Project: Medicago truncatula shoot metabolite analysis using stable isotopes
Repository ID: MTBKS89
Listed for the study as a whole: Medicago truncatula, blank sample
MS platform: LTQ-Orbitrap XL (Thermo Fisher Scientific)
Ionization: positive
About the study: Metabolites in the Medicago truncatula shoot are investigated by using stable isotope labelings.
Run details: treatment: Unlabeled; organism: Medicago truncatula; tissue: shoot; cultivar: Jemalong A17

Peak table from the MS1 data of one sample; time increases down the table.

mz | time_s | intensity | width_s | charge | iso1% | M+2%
127.039 | 381 | 3.3e5 | 11 | - | - | -
177.076 | 381 | 2.9e5 | 8 | - | - | -
141.055 | 381 | 2.4e5 | 9 | - | - | -
240.144 | 381 | 1.7e5 | 12 | - | - | -
214.059 | 381 | 1.7e5 | 8 | - | - | -
293.063 | 381 | 1.2e5 | 8 | - | - | -
289.103 | 382 | 4.5e5 | 8 | 1 | 13 | -
153.076 | 382 | 2.1e5 | 14 | - | - | -
198.097 | 382 | 1.9e5 | 8 | - | - | -
219.027 | 382 | 1.8e5 | 8 | - | - | -
145.050 | 382 | 1.8e5 | 17 | - | - | -
180.087 | 382 | 1.2e5 | 9 | - | - | -
135.040 | 384 | 3.2e5 | 9 | - | - | -
351.224 | 384 | 2.9e5 | 5 | - | - | -
177.087 | 384 | 2.4e5 | 8 | - | - | -
205.082 | 384 | 2.1e5 | 17 | - | - | -
144.618 | 385 | 4.4e5 | 6 | - | - | -
146.081 | 387 | 3.7e5 | 9 | - | - | -
324.115 | 387 | 2.1e5 | 14 | 1 | 12 | -
280.126 | 387 | 2.1e5 | 11 | - | - | -
263.088 | 388 | 2.6e5 | 18 | 1 | 10 | -
322.136 | 388 | 2.0e5 | 8 | - | - | -
1013.335 | 388 | 1.4e5 | 9 | - | - | -
1057.337 | 390 | 7.7e5 | 6 | 1 | 34 | 5
178.059 | 390 | 7.5e5 | 11 | 1 | 4 | -
354.114 | 390 | 4.7e5 | 9 | - | - | -
969.310 | 390 | 4.7e5 | 6 | 2 | 71 | -
1095.293 | 390 | 2.9e5 | 9 | 1 | 34 | 14
1057.838 | 390 | 2.8e5 | 6 | 2 | 94 | -
947.309 | 390 | 2.8e5 | 6 | 2 | 69 | -
1233.392 | 390 | 2.7e5 | 6 | 1 | 38 | -
1035.336 | 390 | 2.3e5 | 6 | 2 | 75 | -
593.216 | 390 | 2.2e5 | 9 | 1 | 23 | -
175.108 | 390 | 2.0e5 | 8 | - | - | -
1145.365 | 390 | 2.0e5 | 6 | 2 | 76 | -
900.260 | 390 | 1.8e5 | 6 | 2 | 60 | -
988.287 | 390 | 1.6e5 | 8 | 2 | 83 | -
859.281 | 390 | 1.5e5 | 8 | - | - | -
250.151 | 390 | 1.5e5 | 11 | - | - | -
1123.364 | 390 | 1.3e5 | 6 | 2 | 105 | -
881.784 | 390 | 1.3e5 | 6 | 2 | 130 | -
1409.447 | 390 | 1.2e5 | 6 | - | - | -
1076.315 | 390 | 1.2e5 | 6 | 2 | 71 | -
758.138 | 390 | 1.2e5 | 11 | 1 | 58 | -
1079.319 | 391 | 3.6e5 | 9 | 1 | 33 | -
743.173 | 391 | 3.3e5 | 11 | 1 | 15 | -
919.238 | 391 | 1.8e5 | 11 | - | - | -
255.119 | 391 | 1.6e5 | 12 | - | - | -
485.171 | 391 | 1.2e5 | 12 | - | - | -
378.137 | 393 | 4.9e5 | 8 | 1 | 12 | -
391.073 | 393 | 4.5e5 | 12 | 1 | 9 | -
567.119 | 393 | 4.3e5 | 12 | 1 | 10 | -
331.150 | 393 | 2.5e5 | 9 | - | - | -
391.064 | 393 | 1.7e5 | 14 | - | - | -
120.077 | 393 | 1.3e5 | 12 | - | - | -
118.086 | 395 | 7.5e5 | 5 | 1 | 14 | -
275.124 | 395 | 4.0e5 | 8 | - | - | -
429.029 | 395 | 2.1e5 | 9 | - | - | -
182.048 | 395 | 1.8e5 | 8 | - | - | -
358.103 | 395 | 1.5e5 | 6 | - | - | -
148.043 | 395 | 1.3e5 | 6 | - | - | -
413.055 | 396 | 1.9e5 | 11 | - | - | -
130.050 | 396 | 1.4e5 | 23 | - | - | -
519.179 | 398 | 3.7e5 | 12 | - | - | -
252.974 | 398 | 2.7e5 | 13 | - | - | -
237.000 | 398 | 2.6e5 | 11 | - | - | -
152.585 | 398 | 1.5e5 | 8 | - | - | -
210.181 | 399 | 2.8e5 | 19 | - | - | -
143.082 | 399 | 2.2e5 | 6 | - | - | -
221.077 | 399 | 1.9e5 | 10 | - | - | -
229.059 | 399 | 1.9e5 | 8 | - | - | -
262.172 | 401 | 6.3e5 | 10 | 1 | 6 | -
129.066 | 401 | 2.4e5 | 11 | - | - | -
228.108 | 401 | 1.9e5 | 10 | - | - | -
182.150 | 401 | 1.8e5 | 11 | - | - | -
370.226 | 401 | 1.6e5 | 10 | - | - | -
171.017 | 402 | 3.8e5 | 16 | - | - | -
155.043 | 402 | 2.3e5 | 14 | - | - | -
133.063 | 402 | 2.1e5 | 7 | - | - | -
374.166 | 404 | 3.1e5 | 8 | - | - | -
360.187 | 404 | 2.9e5 | 8 | 1 | 15 | -
170.056 | 404 | 2.8e5 | 14 | - | - | -
332.155 | 404 | 2.4e5 | 8 | - | - | -
353.085 | 404 | 2.3e5 | 10 | - | - | -
315.129 | 404 | 2.0e5 | 8 | - | - | -
447.183 | 404 | 1.9e5 | 8 | - | - | -
337.111 | 404 | 1.8e5 | 8 | - | - | -
153.076 | 404 | 1.5e5 | 10 | - | - | -
402.197 | 404 | 1.5e5 | 8 | - | - | -
395.095 | 404 | 1.3e5 | 8 | - | - | -
317.096 | 406 | 8.2e5 | 7 | - | - | -
116.071 | 406 | 6.4e5 | 5 | - | - | -
116.046 | 406 | 6.2e5 | 8 | - | - | -
197.007 | 406 | 4.9e5 | 7 | - | - | -
176.078 | 406 | 4.1e5 | 8 | - | - | -
335.106 | 406 | 3.7e5 | 7 | - | - | -
360.127 | 406 | 3.4e5 | 7 | - | - | -
181.033 | 406 | 3.3e5 | 8 | - | - | -
291.105 | 406 | 2.8e5 | 7 | - | - | -
204.109 | 406 | 2.8e5 | 7 | - | - | -
339.078 | 406 | 2.4e5 | 7 | - | - | -
355.052 | 406 | 2.1e5 | 7 | - | - | -
334.122 | 406 | 1.9e5 | 7 | - | - | -
493.151 | 406 | 1.6e5 | 7 | - | - | -
671.140 | 406 | 1.4e5 | 5 | - | - | -
449.149 | 406 | 1.4e5 | 7 | - | - | -
300.166 | 407 | 5.2e5 | 8 | 1 | 10 | -
218.114 | 407 | 5.1e5 | 8 | - | - | -
240.090 | 407 | 3.9e5 | 11 | 1 | 11 | -
293.064 | 407 | 3.3e5 | 8 | - | - | -
255.108 | 407 | 3.1e5 | 8 | - | - | -
331.100 | 407 | 2.9e5 | 6 | - | - | -
387.161 | 407 | 2.8e5 | 8 | 1 | 14 | -
166.053 | 407 | 2.4e5 | 8 | - | - | -
305.110 | 407 | 1.8e5 | 8 | - | - | -
277.090 | 407 | 1.7e5 | 8 | - | - | -
127.050 | 407 | 1.5e5 | 8 | - | - | -
349.111 | 407 | 1.4e5 | 8 | - | - | -
173.056 | 409 | 7.8e5 | 8 | - | - | -
272.134 | 409 | 4.1e5 | 8 | 1 | 11 | -
274.188 | 409 | 1.6e5 | 8 | - | - | -
307.043 | 411 | 3.0e5 | 6 | - | - | -
291.069 | 411 | 2.7e5 | 6 | - | - | -
206.085 | 411 | 2.5e5 | 8 | - | - | -
515.173 | 411 | 2.1e5 | 8 | - | - | -
231.134 | 411 | 1.7e5 | 6 | - | - | -
292.125 | 411 | 1.5e5 | 8 | - | - | -
401.141 | 411 | 1.4e5 | 8 | - | - | -
269.087 | 411 | 1.3e5 | 8 | - | - | -
157.061 | 411 | 1.2e5 | 8 | - | - | -
160.097 | 412 | 8.0e5 | 10 | 1 | 9 | 13
314.145 | 412 | 4.2e5 | 8 | - | - | -
162.076 | 412 | 3.6e5 | 8 | - | - | -
251.076 | 412 | 3.1e5 | 10 | - | - | -
144.066 | 412 | 2.6e5 | 10 | - | - | -
238.092 | 412 | 2.1e5 | 8 | - | - | -
247.140 | 412 | 1.9e5 | 10 | - | - | -
582.207 | 412 | 1.2e5 | 6 | - | - | -
861.296 | 413 | 6.2e5 | 12 | 1 | 28 | 10
817.295 | 413 | 6.1e5 | 12 | 1 | 30 | 10
544.199 | 413 | 5.0e5 | 8 | 1 | 20 | -
145.050 | 413 | 4.4e5 | 7 | - | - | -
504.193 | 413 | 4.1e5 | 7 | - | - | -
576.226 | 413 | 3.6e5 | 7 | 1 | 23 | -
490.177 | 413 | 2.1e5 | 12 | - | - | -
184.072 | 413 | 2.0e5 | 10 | - | - | -
382.146 | 413 | 1.9e5 | 11 | - | - | -
886.316 | 413 | 1.8e5 | 8 | 1 | 39 | -
918.343 | 413 | 1.8e5 | 7 | 1 | 44 | -
800.304 | 413 | 1.6e5 | 7 | - | - | -
838.352 | 413 | 1.3e5 | 13 | - | - | -
503.209 | 415 | 6.3e5 | 9 | 1 | 16 | -
505.177 | 415 | 5.4e5 | 9 | 1 | 22 | -
1049.340 | 415 | 5.1e5 | 12 | 1 | 45 | 13
533.156 | 415 | 4.1e5 | 9 | 2 | 37 | -
163.060 | 415 | 3.9e5 | 12 | - | - | -
280.085 | 415 | 3.5e5 | 7 | - | - | -
361.135 | 415 | 3.1e5 | 10 | - | - | -
127.039 | 415 | 2.8e5 | 12 | - | - | -
1159.411 | 415 | 2.5e5 | 12 | 1 | 47 | 14
198.097 | 415 | 2.0e5 | 12 | - | - | -
418.156 | 415 | 1.8e5 | 13 | - | - | -
360.139 | 415 | 1.5e5 | 12 | - | - | -
157.097 | 415 | 1.5e5 | 10 | - | - | -
388.169 | 415 | 1.4e5 | 12 | - | - | -
783.218 | 415 | 1.4e5 | 13 | 1 | 28 | -
1027.358 | 415 | 1.3e5 | 9 | 1 | 47 | -
1072.416 | 417 | 8.3e5 | 9 | 1 | 49 | 17
289.092 | 417 | 5.9e5 | 12 | 1 | 14 | -
1386.501 | 417 | 5.3e5 | 9 | 1 | 55 | 19
476.198 | 417 | 5.0e5 | 9 | 1 | 19 | -
1065.314 | 417 | 3.8e5 | 12 | 1 | 43 | 16
362.097 | 417 | 3.6e5 | 10 | 2 | 30 | -
704.214 | 417 | 2.6e5 | 9 | 2 | 62 | -
875.273 | 417 | 2.3e5 | 7 | 2 | 59 | -
259.082 | 417 | 2.2e5 | 12 | - | - | -
416.213 | 417 | 1.6e5 | 12 | 1 | 17 | -
180.087 | 417 | 1.2e5 | 13 | - | - | -
222.097 | 419 | 6.2e5 | 10 | 1 | 9 | -
360.159 | 419 | 2.8e5 | 12 | - | - | -
204.087 | 419 | 2.8e5 | 9 | - | - | -
267.155 | 419 | 2.1e5 | 9 | - | - | -
485.199 | 419 | 1.9e5 | 7 | - | - | -
211.552 | 419 | 1.6e5 | 13 | - | - | -
360.162 | 419 | 1.2e5 | 12 | - | - | -
360.143 | 419 | 1.2e5 | 15 | - | - | -
986.379 | 421 | 3.1e5 | 8 | - | - | -
427.077 | 421 | 1.6e5 | 16 | - | - | -
991.334 | 421 | 1.2e5 | 8 | - | - | -
644.262 | 422 | 6.8e5 | 8 | 1 | 27 | -
417.172 | 422 | 5.5e5 | 8 | 1 | 18 | -
123.065 | 422 | 5.1e5 | 8 | - | - | -
195.088 | 422 | 4.7e5 | 46 | - | - | -
649.217 | 422 | 4.6e5 | 8 | 1 | 25 | -
627.235 | 422 | 2.4e5 | 8 | 1 | 21 | -
665.191 | 422 | 2.3e5 | 8 | - | - | -
672.293 | 422 | 1.6e5 | 6 | - | - | -
447.171 | 422 | 1.4e5 | 8 | - | - | -
105.055 | 422 | 1.2e5 | 8 | - | - | -
307.100 | 424 | 7.9e5 | 8 | 1 | 14 | -
205.119 | 424 | 7.3e5 | 8 | 1 | 8 | -
187.108 | 424 | 2.4e5 | 6 | - | - | -
569.230 | 424 | 1.6e5 | 6 | - | - | -
547.235 | 424 | 1.3e5 | 8 | - | - | -
461.173 | 424 | 1.2e5 | 8 | 1 | 27 | -
190.119 | 425 | 1.6e5 | 8 | - | - | -
353.085 | 427 | 5.5e5 | 8 | 1 | 13 | -
152.071 | 427 | 1.7e5 | 6 | - | - | -
502.154 | 427 | 1.6e5 | 8 | - | - | -
679.227 | 427 | 1.2e5 | 9 | - | - | -
312.167 | 427 | 1.2e5 | 6 | - | - | -
153.076 | 428 | 7.8e5 | 8 | 1 | 4 | -
337.111 | 428 | 7.1e5 | 8 | 1 | 9 | -
297.085 | 428 | 6.7e5 | 6 | - | - | -
313.059 | 428 | 5.9e5 | 6 | - | - | -
160.037 | 428 | 5.2e5 | 8 | 1 | 11 | -
447.183 | 428 | 4.3e5 | 8 | 1 | 11 | -
110.060 | 428 | 4.0e5 | 8 | - | - | -
445.167 | 428 | 2.4e5 | 14 | 1 | 13 | -
450.107 | 428 | 2.0e5 | 6 | - | - | -
672.257 | 428 | 1.9e5 | 9 | 1 | 32 | -
241.155 | 428 | 1.5e5 | 8 | - | - | -
474.159 | 428 | 1.3e5 | 6 | - | - | -
176.092 | 430 | 6.8e5 | 8 | 1 | 6 | -
263.017 | 431 | 7.8e5 | 17 | - | - | -
144.102 | 431 | 7.4e5 | 5 | - | - | -
224.077 | 431 | 5.0e5 | 19 | 1 | 8 | -
189.040 | 431 | 1.3e5 | 22 | - | - | -
471.096 | 431 | 1.2e5 | 6 | - | - | -
335.064 | 433 | 8.2e5 | 6 | - | - | -
207.050 | 433 | 6.0e5 | 8 | - | - | -
306.049 | 433 | 3.7e5 | 6 | - | - | -
240.090 | 433 | 2.9e5 | 8 | - | - | -
281.150 | 433 | 2.6e5 | 6 | - | - | -
329.145 | 433 | 1.6e5 | 8 | - | - | -
272.113 | 433 | 1.2e5 | 8 | - | - | -
238.038 | 435 | 6.3e5 | 8 | - | - | -
344.156 | 435 | 5.8e5 | 8 | - | - | -
305.207 | 435 | 5.6e5 | 8 | - | - | -
351.069 | 435 | 4.3e5 | 17 | - | - | -
203.103 | 435 | 3.6e5 | 8 | - | - | -
372.187 | 435 | 3.5e5 | 6 | - | - | -
335.095 | 435 | 3.2e5 | 22 | 1 | 16 | -
211.082 | 435 | 2.6e5 | 6 | - | - | -
374.203 | 435 | 2.0e5 | 5 | - | - | -
205.081 | 435 | 1.8e5 | 8 | - | - | -
305.135 | 435 | 1.7e5 | 8 | - | - | -
306.130 | 435 | 1.6e5 | 6 | - | - | -
346.171 | 435 | 1.5e5 | 6 | - | - | -
355.032 | 435 | 1.5e5 | 5 | - | - | -
365.085 | 435 | 1.4e5 | 8 | - | - | -
399.082 | 435 | 1.3e5 | 8 | - | - | -
263.088 | 435 | 1.3e5 | 8 | - | - | -
286.114 | 435 | 1.2e5 | 8 | - | - | -
101.060 | 436 | 8.2e5 | 6 | - | - | -
324.166 | 436 | 8.0e5 | 6 | - | - | -
302.135 | 436 | 7.0e5 | 6 | - | - | -
147.065 | 436 | 6.9e5 | 8 | - | - | -
205.118 | 436 | 6.8e5 | 6 | - | - | -
403.135 | 436 | 6.6e5 | 4 | 1 | 14 | -
212.113 | 436 | 6.2e5 | 7 | - | - | -
244.093 | 436 | 6.0e5 | 6 | - | - | -
263.099 | 436 | 5.6e5 | 4 | - | - | -
282.101 | 436 | 5.5e5 | 4 | 1 | 13 | 48
441.111 | 436 | 5.4e5 | 6 | - | - | -
204.087 | 436 | 5.0e5 | 6 | - | - | -
295.103 | 436 | 4.5e5 | 7 | - | - | -
221.077 | 436 | 4.2e5 | 6 | - | - | -
431.188 | 436 | 4.0e5 | 6 | - | - | -
272.088 | 436 | 3.9e5 | 6 | - | - | -
119.070 | 436 | 3.7e5 | 7 | - | - | -
210.080 | 436 | 3.7e5 | 6 | - | - | -
354.025 | 436 | 3.6e5 | 8 | - | - | -
240.144 | 436 | 3.6e5 | 7 | - | - | -
445.193 | 436 | 3.5e5 | 6 | - | - | -
313.113 | 436 | 3.5e5 | 9 | - | - | -
284.124 | 436 | 3.3e5 | 6 | - | - | -
232.129 | 436 | 3.3e5 | 4 | - | - | -
129.055 | 436 | 3.2e5 | 6 | - | - | -
277.103 | 436 | 3.2e5 | 6 | - | - | -
471.209 | 436 | 3.1e5 | 4 | - | - | -
255.098 | 436 | 3.1e5 | 6 | 1 | 22 | -
473.235 | 436 | 3.1e5 | 6 | - | - | -
312.131 | 436 | 3.0e5 | 7 | - | - | -
690.246 | 436 | 3.0e5 | 6 | 1 | 27 | -
144.106 | 436 | 2.9e5 | 7 | - | - | -
232.118 | 436 | 2.9e5 | 4 | - | - | -
263.053 | 436 | 2.9e5 | 6 | - | - | -
624.235 | 436 | 2.9e5 | 4 | - | - | -
217.191 | 436 | 2.8e5 | 9 | - | - | -
144.109 | 436 | 2.8e5 | 6 | - | - | -
249.072 | 436 | 2.7e5 | 6 | - | - | -
275.070 | 436 | 2.7e5 | 6 | - | - | -
247.079 | 436 | 2.6e5 | 7 | - | - | -
332.109 | 436 | 2.5e5 | 4 | - | - | -
536.165 | 436 | 2.0e5 | 5 | - | - | -
127.039 | 436 | 2.0e5 | 9 | - | - | -
374.166 | 436 | 2.0e5 | 7 | - | - | -
126.066 | 436 | 2.0e5 | 6 | - | - | -
638.251 | 436 | 1.9e5 | 6 | - | - | -
314.145 | 436 | 1.8e5 | 7 | - | - | -
144.094 | 436 | 1.7e5 | 6 | - | - | -
144.112 | 436 | 1.6e5 | 4 | - | - | -
167.092 | 436 | 1.6e5 | 9 | - | - | -
112.051 | 436 | 1.6e5 | 7 | - | - | -
124.039 | 436 | 1.6e5 | 7 | - | - | -
489.114 | 436 | 1.6e5 | 7 | - | - | -
200.291 | 436 | 1.5e5 | 7 | - | - | -
222.080 | 436 | 1.5e5 | 17 | - | - | -
622.220 | 436 | 1.5e5 | 6 | - | - | -
144.115 | 436 | 1.3e5 | 4 | - | - | -
652.267 | 436 | 1.3e5 | 4 | - | - | -
129.102 | 436 | 1.2e5 | 6 | - | - | -
288.108 | 436 | 1.2e5 | 6 | - | - | -
206.102 | 436 | 1.2e5 | 4 | - | - | -
300.129 | 438 | 7.9e5 | 7 | - | - | -
133.050 | 438 | 6.8e5 | 7 | - | - | -
206.086 | 438 | 6.3e5 | 4 | - | - | -
291.130 | 438 | 5.4e5 | 6 | - | - | -
328.161 | 438 | 4.7e5 | 9 | - | - | -
175.072 | 438 | 3.9e5 | 6 | - | - | -
105.055 | 438 | 3.4e5 | 7 | - | - | -
207.080 | 438 | 3.3e5 | 4 | - | - | -
384.151 | 438 | 3.3e5 | 9 | - | - | -
265.092 | 438 | 2.9e5 | 7 | - | - | -
517.188 | 438 | 2.7e5 | 6 | - | - | -
177.040 | 438 | 2.7e5 | 9 | - | - | -
338.102 | 438 | 2.1e5 | 7 | - | - | -
217.069 | 438 | 1.9e5 | 12 | - | - | -
208.064 | 438 | 1.8e5 | 4 | - | - | -
219.098 | 438 | 1.7e5 | 6 | - | - | -
237.108 | 438 | 1.7e5 | 6 | - | - | -
415.157 | 438 | 1.7e5 | 4 | - | - | -
667.170 | 438 | 1.7e5 | 7 | - | - | -
238.092 | 438 | 1.6e5 | 18 | - | - | -
130.050 | 438 | 1.6e5 | 12 | - | - | -
148.072 | 438 | 1.6e5 | 6 | - | - | -
303.167 | 438 | 1.5e5 | 4 | - | - | -
175.060 | 438 | 1.5e5 | 6 | - | - | -
287.076 | 438 | 1.4e5 | 4 | - | - | -
245.060 | 438 | 1.4e5 | 7 | - | - | -
683.144 | 438 | 1.3e5 | 7 | - | - | -
230.006 | 438 | 1.3e5 | 6 | - | - | -
182.081 | 438 | 1.3e5 | 12 | - | - | -
151.097 | 438 | 1.2e5 | 7 | - | - | -
107.070 | 438 | 1.2e5 | 15 | - | - | -
130.086 | 439 | 7.2e5 | 4 | - | - | -
356.119 | 439 | 5.7e5 | 7 | 1 | 15 | -
174.076 | 439 | 5.0e5 | 6 | - | - | -
361.054 | 439 | 4.0e5 | 9 | - | - | -
345.080 | 439 | 3.2e5 | 9 | 1 | 17 | -
271.177 | 439 | 2.9e5 | 4 | - | - | -
339.092 | 439 | 2.3e5 | 7 | - | - | -
279.157 | 439 | 1.9e5 | 6 | - | - | -
455.152 | 439 | 1.9e5 | 6 | - | - | -
305.085 | 439 | 1.8e5 | 6 | - | - | -
152.057 | 439 | 1.5e5 | 9 | - | - | -
321.059 | 439 | 1.5e5 | 6 | - | - | -
211.097 | 439 | 1.4e5 | 552 | - | - | -
361.075 | 439 | 1.3e5 | 6 | - | - | -
377.049 | 439 | 1.3e5 | 6 | - | - | -
400.182 | 439 | 1.3e5 | 7 | - | - | -
173.092 | 439 | 1.3e5 | 6 | - | - | -
217.130 | 441 | 8.2e5 | 6 | - | - | -
195.088 | 441 | 5.4e5 | 20 | - | - | -
147.096 | 441 | 3.0e5 | 7 | 1 | 19 | -
440.177 | 441 | 2.5e5 | 7 | - | - | -
112.087 | 441 | 2.3e5 | 6 | - | - | -
343.198 | 441 | 1.5e5 | 18 | 1 | 18 | -
283.140 | 442 | 3.9e5 | 9 | - | - | -
219.134 | 442 | 2.4e5 | 7 | - | - | -
416.213 | 442 | 2.2e5 | 10 | 1 | 15 | -
233.113 | 442 | 1.6e5 | 7 | - | - | -
473.082 | 442 | 1.2e5 | 16 | - | - | -
286.150 | 443 | 3.7e5 | 20 | 1 | 10 | -
430.192 | 443 | 2.9e5 | 7 | 1 | 17 | -
460.203 | 443 | 2.4e5 | 9 | - | - | -
269.123 | 443 | 2.2e5 | 20 | - | - | -
386.203 | 443 | 2.1e5 | 9 | - | - | -
323.029 | 443 | 1.9e5 | 15 | - | - | -
342.140 | 443 | 1.3e5 | 13 | - | - | -
457.051 | 443 | 1.2e5 | 7 | - | - | -
344.134 | 445 | 3.1e5 | 7 | - | - | -
282.120 | 445 | 1.8e5 | 9 | - | - | -
180.069 | 445 | 1.5e5 | 7 | - | - | -
307.079 | 445 | 1.3e5 | 17 | - | - | -
171.149 | 446 | 3.9e5 | 103 | - | - | -
314.181 | 446 | 3.1e5 | 22 | 1 | 12 | -
353.156 | 446 | 2.7e5 | 9 | 1 | 14 | -
291.105 | 446 | 2.2e5 | 15 | - | - | -
152.071 | 448 | 1.9e5 | 8 | - | - | -
436.343 | 451 | 5.2e5 | 101 | 1 | 29 | 4
365.106 | 451 | 3.0e5 | 40 | 1 | 13 | -
155.043 | 451 | 1.2e5 | 42 | - | - | -
235.181 | 453 | 2.3e5 | 283 | 1 | 16 | -
416.374 | 453 | 1.4e5 | 101 | - | - | -
154.119 | 455 | 1.3e5 | 25 | - | - | -
102.055 | 456 | 3.4e5 | 9 | 1 | 5 | -
287.197 | 479 | 1.3e5 | 25 | 1 | 15 | -
102.055 | 481 | 3.4e5 | 107 | - | - | -
